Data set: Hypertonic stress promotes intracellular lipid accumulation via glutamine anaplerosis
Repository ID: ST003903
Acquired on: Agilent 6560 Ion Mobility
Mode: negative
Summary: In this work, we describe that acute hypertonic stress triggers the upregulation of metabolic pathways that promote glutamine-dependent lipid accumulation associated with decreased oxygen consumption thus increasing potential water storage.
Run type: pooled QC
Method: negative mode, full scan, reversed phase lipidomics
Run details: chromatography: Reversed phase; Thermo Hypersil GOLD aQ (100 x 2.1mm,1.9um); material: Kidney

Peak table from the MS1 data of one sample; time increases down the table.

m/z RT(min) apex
685.0388 20.77 1.4e4
299.1494 20.77 8.3e3
264.9910 20.81 1.5e4
279.0021 20.81 1.2e4
266.9878 20.81 1.2e4
146.9876 20.81 8.1e3
221.0024 20.81 7.7e3
267.0049 20.84 1.1e4
242.9887 20.87 1.5e4
230.9879 20.87 1.3e4
260.9982 20.87 1.0e4
1015.0628 20.89 1.0e4
166.9939 20.89 8.2e3
323.0096 20.90 2.2e4
127.0399 20.90 9.4e3
453.0150 20.92 1.7e4
228.9908 20.94 1.2e4
231.0035 20.94 1.2e4
116.9960 20.94 8.3e3
270.9978 20.95 1.2e4
271.0169 20.95 8.9e3
1133.0732 20.95 8.2e3
241.0069 20.97 1.5e4
202.9946 20.97 9.0e3
267.0053 20.99 1.2e4
266.9880 20.99 1.2e4
437.0175 21.00 2.0e4
305.0063 21.00 1.3e4
295.0012 21.00 1.3e4
373.0099 21.02 2.3e4
369.0069 21.02 1.8e4
839.0503 21.02 1.4e4
263.0020 21.02 1.3e4
230.9968 21.02 1.2e4
204.9908 21.04 2.0e4
353.0078 21.04 1.6e4
535.0221 21.04 1.4e4
238.9948 21.04 8.6e3
483.0182 21.05 1.7e4
447.0184 21.05 1.7e4
485.0174 21.05 1.5e4
387.2015 21.07 9.3e3
336.9988 21.09 1.6e4
1137.0749 21.09 8.7e3
223.0005 21.10 9.4e3
240.9901 21.10 9.3e3
333.0086 21.12 1.7e4
242.9909 21.12 1.6e4
1175.0777 21.12 8.0e3
271.0179 21.12 7.8e3
270.9979 21.17 1.1e4
243.1232 21.17 8.2e3
369.0025 21.22 1.7e4
271.0042 21.22 1.1e4
449.0159 21.24 1.6e4
267.0058 21.24 1.1e4
385.0108 21.25 1.7e4
336.9989 21.25 1.5e4
525.0240 21.25 1.4e4
337.0057 21.27 1.4e4
251.0086 21.29 9.4e3
325.0011 21.30 1.5e4
337.0274 21.30 1.3e4
369.0339 21.32 1.1e4
429.0161 21.34 1.3e4
266.9987 21.34 1.2e4
212.9972 21.34 1.1e4
359.0026 21.35 1.9e4
304.9969 21.35 1.3e4
162.9826 21.35 1.2e4
1005.0637 21.35 1.0e4
509.0224 21.37 1.5e4
303.0036 21.37 1.4e4
187.0969 21.37 7.7e3
253.0083 21.39 9.3e3
162.9977 21.39 7.8e3
218.9880 21.40 1.2e4
285.2064 21.42 1.2e4
489.2715 21.44 7.9e3
220.9849 21.45 1.1e4
221.0030 21.45 8.5e3
271.0041 21.49 1.3e4
251.0005 21.49 1.2e4
301.0041 21.50 1.7e4
347.0071 21.50 1.4e4
254.9878 21.52 1.6e4
266.9879 21.53 1.3e4
267.0053 21.53 1.2e4
283.0038 21.55 1.4e4
230.9874 21.57 1.3e4
373.1863 21.57 9.0e3
1055.0698 21.59 9.8e3
357.1896 21.60 8.6e3
241.0057 21.62 1.3e4
241.0078 21.63 1.5e4
187.0969 21.63 8.7e3
250.9944 21.65 1.1e4
489.2714 21.65 7.9e3
337.0085 21.67 1.4e4
305.0054 21.70 1.5e4
